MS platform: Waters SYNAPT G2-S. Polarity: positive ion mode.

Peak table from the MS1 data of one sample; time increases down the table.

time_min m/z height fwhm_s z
0.91 217.154 5.6e3 20 -
0.91 160.097 5.2e3 36 -
0.91 418.130 3.9e3 15 -
0.99 215.016 2.0e5 20 1
0.99 110.035 3.0e4 15 -
0.99 393.981 2.3e4 15 -
0.99 423.007 2.0e4 15 -
0.99 236.998 1.5e4 20 1
0.99 201.956 9.4e3 20 1
0.99 153.041 6.8e3 15 -
0.99 437.971 6.0e3 15 -
0.99 520.977 5.8e3 15 -
0.99 340.102 5.4e3 20 1
0.99 404.996 3.9e3 15 -
0.99 313.063 3.9e3 15 -
1.05 170.081 4.2e3 29 -
1.05 248.149 4.2e3 20 -
1.05 158.092 3.9e3 24 -
1.10 367.149 3.5e4 25 1
1.10 136.076 2.2e4 16 -
1.10 344.058 1.8e4 12 -
1.10 165.055 1.3e4 12 -
1.10 160.108 1.3e4 15 -
1.10 123.044 1.3e4 15 -
1.10 119.049 1.2e4 12 -
1.10 147.044 8.8e3 20 -
1.10 139.003 6.5e3 15 -
1.10 185.103 6.3e3 25 -
1.10 235.119 5.5e3 24 -
1.10 212.053 4.1e3 15 -
1.10 389.130 3.9e3 20 -
1.18 239.100 2.3e4 16 -
1.18 216.032 1.9e4 13 -
1.18 262.037 1.8e4 13 -
1.18 122.097 1.3e4 16 -
1.18 199.107 1.2e4 20 -
1.18 284.019 1.1e4 13 -
1.18 204.134 8.0e3 16 -
1.18 181.097 5.8e3 23 -
1.18 204.063 5.1e3 20 -
1.18 261.093 4.4e3 20 -
1.18 306.001 4.4e3 13 -
1.18 217.118 4.3e3 24 -
1.18 303.069 4.0e3 20 -
1.18 112.051 3.9e3 37 -
1.24 185.067 2.0e4 16 -
1.24 247.129 9.7e3 16 -
1.24 227.077 6.8e3 16 -
1.24 325.052 6.8e3 25 -
1.32 241.154 5.5e4 32 1
1.32 170.093 3.1e4 16 -
1.32 260.058 2.7e4 13 -
1.32 180.102 1.4e4 16 -
1.32 136.062 8.9e3 16 -
1.32 268.103 6.7e3 16 1
1.32 300.107 6.4e3 16 -
1.32 100.076 4.8e3 20 -
1.32 202.084 4.5e3 16 -
1.32 164.107 3.9e3 16 -
1.38 174.124 4.1e4 20 1
1.38 326.086 2.3e4 16 1
1.38 136.039 1.9e4 16 -
1.38 330.059 9.2e3 12 -
1.38 110.060 6.3e3 15 -
1.38 190.017 5.5e3 16 -
1.38 137.060 4.7e3 16 -
1.38 348.068 4.5e3 16 -
1.38 129.055 4.3e3 16 -
1.46 153.066 9.5e4 15 1
1.46 173.078 1.6e4 15 -
1.46 218.081 1.3e4 15 -
1.46 181.049 8.3e3 12 -
1.46 149.022 3.7e3 28 -
1.51 343.063 4.4e4 16 1
1.51 276.143 4.1e4 16 -
1.51 182.067 2.5e4 16 -
1.51 166.050 1.8e4 16 -
1.51 379.084 5.6e3 32 -
1.51 148.039 5.4e3 16 -
1.51 167.031 4.9e3 16 -
1.51 365.044 4.0e3 16 -
1.57 203.081 2.1e4 15 1
1.57 257.113 1.5e4 12 -
1.57 157.076 5.9e3 12 -
1.57 145.050 4.9e3 20 -
1.57 158.060 4.1e3 28 -
1.65 183.051 6.1e5 17 -
1.65 155.056 4.5e4 17 -
1.65 260.149 4.0e4 12 -
1.65 139.050 8.2e3 12 -
1.65 271.092 6.8e3 12 -
1.65 267.003 5.9e3 12 -
1.65 150.029 5.2e3 12 -
1.65 140.071 5.2e3 37 -
1.65 220.998 4.0e3 12 -
1.71 180.088 6.3e4 22 -
1.71 262.165 4.0e4 17 -
1.71 150.091 3.0e4 17 -
1.71 339.068 1.4e4 22 -
1.71 312.130 7.4e3 17 -
1.71 160.097 6.2e3 29 -
1.71 223.107 4.9e3 54 -
1.71 334.111 4.5e3 17 -
1.71 221.064 3.8e3 20 -
1.79 167.056 1.6e6 12 -
1.79 211.071 2.2e5 22 -
1.79 239.100 6.0e4 17 -
1.79 367.149 4.8e4 17 -
1.79 165.066 3.7e4 17 -
1.79 231.084 3.3e4 22 -
1.79 346.222 2.7e4 13 -
1.79 227.102 2.7e4 17 -
1.79 129.055 1.3e4 17 -
1.79 116.071 9.3e3 50 -
1.79 209.092 7.2e3 20 -
1.79 180.102 6.9e3 34 -
1.79 217.104 6.3e3 24 -
1.79 150.055 6.0e3 37 -
1.79 283.075 5.4e3 32 -
1.79 163.087 5.2e3 20 -
1.79 160.076 5.1e3 33 -
1.79 206.081 4.2e3 41 -
1.79 128.045 3.7e3 17 -
1.85 120.081 3.8e5 17 -
1.85 154.050 1.9e5 25 -
1.85 302.159 1.2e5 12 -
1.85 290.159 1.1e5 13 1
1.85 242.100 8.0e4 12 -
1.85 166.086 5.7e4 17 -
1.85 256.118 3.8e4 17 -
1.85 184.097 3.0e4 12 -
1.85 137.046 2.7e4 13 -
1.85 170.080 2.0e4 17 -
1.85 221.092 1.8e4 29 -
1.85 288.122 1.7e4 29 -
1.85 181.096 1.5e4 13 -
1.85 175.086 1.4e4 21 -
1.85 127.039 1.3e4 17 -
1.85 198.073 1.2e4 21 -
1.85 169.097 1.1e4 17 -
1.85 164.107 1.1e4 25 -
1.85 213.098 9.6e3 13 -
1.85 192.065 7.6e3 24 -
1.85 137.071 7.5e3 17 -
1.85 169.072 6.6e3 22 -
1.85 182.117 6.6e3 21 -
1.85 204.065 6.6e3 20 -
1.85 179.056 6.5e3 13 -
1.85 224.091 5.5e3 38 -
1.85 178.086 4.8e3 37 -
1.85 213.074 4.7e3 29 -
1.85 124.076 4.3e3 20 -
1.85 197.043 4.3e3 22 -
1.85 131.050 4.3e3 34 -
1.85 469.094 3.8e3 13 -
1.85 269.112 3.7e3 37 -
1.93 197.067 9.7e5 12 -
1.93 148.112 1.6e5 16 -
1.93 207.110 9.4e4 16 -
1.93 174.091 7.3e4 16 -
1.93 126.091 5.0e4 16 -
1.93 237.123 3.9e4 16 -
1.93 213.123 2.5e4 16 -
1.93 219.112 1.9e4 16 -
1.93 279.133 1.8e4 12 -
1.93 192.102 1.7e4 16 -
1.93 327.067 1.3e4 12 -
1.93 240.123 1.0e4 16 -
1.93 171.064 1.0e4 16 -
1.93 194.118 9.6e3 21 -
1.93 369.079 8.1e3 21 -
1.93 180.065 7.5e3 46 -
1.93 178.050 6.8e3 21 -
1.93 238.107 6.5e3 21 -
1.93 107.049 6.1e3 16 -
1.93 269.149 6.0e3 33 -
1.93 177.103 5.8e3 24 -
1.93 295.165 5.5e3 33 -
1.93 222.075 5.3e3 34 -
1.93 154.086 5.2e3 29 -
1.93 232.097 5.1e3 38 -
1.93 188.035 5.0e3 29 -
1.93 218.081 4.4e3 24 -
1.93 241.119 4.0e3 24 -
1.93 169.133 3.9e3 29 -
1.93 122.025 3.7e3 41 -
1.99 181.072 3.6e6 21 -
1.99 275.110 3.4e5 25 -
1.99 255.134 4.6e4 12 -
1.99 247.129 4.6e4 12 -
1.99 132.044 2.9e4 12 -
1.99 201.123 2.4e4 17 -
1.99 130.050 2.3e4 17 -
1.99 209.128 2.1e4 17 -
1.99 197.092 1.9e4 29 -
1.99 195.113 1.6e4 17 -
1.99 164.071 1.5e4 17 -
1.99 303.094 1.4e4 12 -
1.99 277.116 1.3e4 17 -
1.99 340.102 1.3e4 21 -
1.99 176.071 1.3e4 17 -
1.99 255.084 1.0e4 24 -
1.99 227.139 9.1e3 33 -
1.99 244.096 8.3e3 12 -
1.99 225.123 8.2e3 41 -
1.99 367.063 7.5e3 29 -
1.99 224.128 6.9e3 17 -
1.99 151.086 6.7e3 21 -
1.99 196.096 6.6e3 34 -
1.99 172.097 6.4e3 16 -
1.99 264.086 5.8e3 17 -
1.99 243.083 5.7e3 24 -
1.99 139.039 5.4e3 24 -
1.99 156.078 5.2e3 29 -
1.99 229.118 5.1e3 29 -
1.99 179.081 5.1e3 21 -
1.99 267.133 5.0e3 24 -
1.99 215.089 4.8e3 21 -
1.99 163.039 4.6e3 38 -
1.99 206.117 4.4e3 17 -
1.99 366.117 4.4e3 38 -
1.99 155.070 4.3e3 26 -
1.99 183.113 4.3e3 17 -
1.99 234.075 4.0e3 24 -
1.99 222.112 3.9e3 29 -
2.05 188.071 4.4e5 16 -
2.05 316.175 2.5e5 12 -
2.05 146.060 2.0e5 16 -
2.05 319.136 1.1e5 21 -
2.05 144.081 6.4e4 24 -
2.05 118.065 5.9e4 16 -
2.05 121.028 5.3e4 16 -
2.05 211.058 4.7e4 16 -
2.05 205.097 4.3e4 16 -
2.05 360.201 3.9e4 16 -
2.05 143.071 3.3e4 17 -
2.05 170.060 2.7e4 29 -
2.05 344.206 2.4e4 16 -
2.05 281.149 1.8e4 16 -
2.05 281.113 1.6e4 12 -
2.05 134.060 1.3e4 16 -
2.05 245.098 1.2e4 24 -
2.05 132.081 1.1e4 17 -
2.05 253.117 1.1e4 24 -
2.05 190.086 1.1e4 21 -
2.05 235.107 1.0e4 12 -
2.05 137.060 1.0e4 26 -
2.05 194.081 8.4e3 29 -
2.05 309.141 8.2e3 12 -
2.05 326.159 7.8e3 21 -
2.05 115.054 7.5e3 29 -
2.05 212.091 5.8e3 37 -
2.05 167.070 5.0e3 29 -
2.05 198.112 4.8e3 33 -
2.05 236.091 4.5e3 38 -
2.05 178.122 3.7e3 33 -
2.05 257.099 3.7e3 24 -
2.13 338.086 8.2e4 21 -
2.13 346.221 4.7e4 21 -
2.13 288.180 4.6e4 21 -
2.13 162.055 4.0e4 12 -
2.13 259.115 3.8e4 33 -
2.13 197.128 2.4e4 17 -
2.13 395.093 1.9e4 17 -
2.13 210.112 1.7e4 17 -
2.13 134.096 1.7e4 29 -
2.13 153.054 1.5e4 26 -
2.13 151.075 1.2e4 26 -
2.13 165.054 1.1e4 17 -
2.13 273.094 1.0e4 12 -
2.13 261.123 8.3e3 24 -
2.13 208.097 6.7e3 38 -
2.13 403.156 6.6e3 21 -
2.13 125.060 6.3e3 17 -
2.13 425.141 6.2e3 29 1
2.13 427.156 5.2e3 46 -
2.13 240.085 4.3e3 29 -
2.13 423.088 4.0e3 21 -
2.13 274.110 3.9e3 24 -
2.13 208.133 3.8e3 21 -
2.19 377.141 3.3e5 17 -
2.19 177.055 2.1e4 21 -
2.19 391.099 1.6e4 24 -
2.19 272.093 1.6e4 12 -
2.19 263.138 1.4e4 26 -
2.19 241.105 8.9e3 29 -
2.19 195.064 7.1e3 26 -
2.19 145.028 7.0e3 17 -
2.19 193.049 5.9e3 29 -
2.19 409.109 5.6e3 29 -
2.19 167.082 5.5e3 41 -
2.19 179.070 4.1e3 29 -
2.19 181.085 3.8e3 33 -
2.28 407.187 1.2e6 26 -
2.28 263.101 2.1e4 12 -
2.28 166.123 1.5e4 12 -
2.28 217.097 1.3e4 12 -
2.28 221.092 1.3e4 21 -
2.28 237.074 1.3e4 41 -
2.28 225.074 1.1e4 21 -
2.28 133.086 1.0e4 22 -
2.28 423.125 8.9e3 22 -
2.28 320.117 8.9e3 26 -
2.28 149.060 8.6e3 41 -
2.28 103.039 8.4e3 17 -
2.28 177.112 7.8e3 34 -
2.28 399.125 7.6e3 38 -
2.28 401.140 6.9e3 26 -
2.28 197.079 6.5e3 29 -
2.28 219.064 6.2e3 21 -
2.28 231.063 6.2e3 34 -
2.28 393.078 5.4e3 29 -
2.28 161.096 5.4e3 29 -
2.28 359.130 4.4e3 29 -
2.28 427.192 4.3e3 38 -
2.28 191.091 4.2e3 22 -
2.28 133.101 4.1e3 75 -
2.34 130.050 1.6e6 12 -
2.34 265.117 9.9e5 12 -
2.34 248.091 2.9e5 12 -
2.34 136.076 2.3e5 17 -
2.34 129.066 2.1e5 12 -
2.34 247.107 1.7e5 21 -
2.34 266.138 1.2e5 29 -
2.34 147.077 1.1e5 17 -
2.34 219.113 5.2e4 21 -
2.34 220.097 3.8e4 12 -
2.34 330.190 3.2e4 17 -
2.34 220.060 1.8e4 25 -
2.34 267.122 1.5e4 17 -
2.34 207.065 1.5e4 17 -
2.34 202.086 6.0e3 50 -
2.34 438.141 4.2e3 25 -
2.34 174.055 4.2e3 45 -
2.42 118.065 2.4e5 12 1
2.42 105.034 8.8e4 12 -
2.42 243.134 4.2e4 12 -
2.42 226.107 2.1e4 12 -
2.42 123.044 1.6e4 16 -
2.42 279.133 1.6e4 29 -
2.42 340.175 1.3e4 21 -
2.42 237.123 1.1e4 33 -
2.42 251.139 8.4e3 46 -
2.42 285.122 5.5e3 33 -
2.42 262.107 3.8e3 24 -
2.42 309.131 3.8e3 37 -
2.48 130.066 1.7e5 17 -
2.48 138.091 1.2e4 41 -
2.48 285.129 8.8e3 25 -
2.48 105.070 7.2e3 24 -
2.48 316.121 7.2e3 29 -
2.48 326.195 7.1e3 25 -
2.48 147.044 6.9e3 38 -
2.48 309.141 5.9e3 16 -
2.48 165.091 5.4e3 21 -
2.48 183.101 4.5e3 38 -
2.48 179.106 4.4e3 21 -
2.54 283.115 1.5e5 20 -
2.54 342.190 1.4e4 20 -
2.54 316.211 8.7e3 16 -
2.54 107.049 8.7e3 29 -
2.54 294.169 6.0e3 32 -
2.54 299.089 4.6e3 16 -
2.54 305.097 4.4e3 37 -
2.62 225.110 2.3e5 17 -
2.62 302.196 9.9e4 17 1
2.62 381.117 7.2e4 17 -
2.62 239.089 4.0e4 12 -
2.62 146.060 2.9e4 17 -
2.62 205.086 1.8e4 17 -
2.62 149.096 1.3e4 17 -
2.62 190.086 6.5e3 17 -
2.62 196.095 5.9e3 17 -
2.62 411.160 4.4e3 25 -
2.62 167.106 4.3e3 17 -
2.62 263.090 4.2e3 20 -
2.62 107.086 4.2e3 17 -
2.68 130.050 5.4e4 17 -
2.68 135.044 2.7e4 17 -
2.68 211.144 1.5e4 22 -
2.68 269.136 9.4e3 17 -
2.68 277.106 6.5e3 25 -
2.68 168.102 5.7e3 25 -
2.68 377.083 5.7e3 17 -
2.68 489.192 4.1e3 32 -
2.68 355.099 3.9e3 20 -
2.68 323.107 3.8e3 22 -
2.76 328.211 1.4e4 41 -
2.76 260.185 9.2e3 12 -
2.76 387.124 7.5e3 17 -
2.82 374.084 1.8e5 17 -
2.82 130.065 1.7e5 17 1
2.82 176.071 6.9e4 20 -
2.82 237.073 3.5e4 17 -
2.82 199.021 1.3e4 17 -
2.82 105.034 8.9e3 17 -
2.82 133.065 5.3e3 25 -
2.90 230.078 3.7e4 24 -
2.90 239.125 7.2e3 15 -
2.90 191.070 5.6e3 20 -
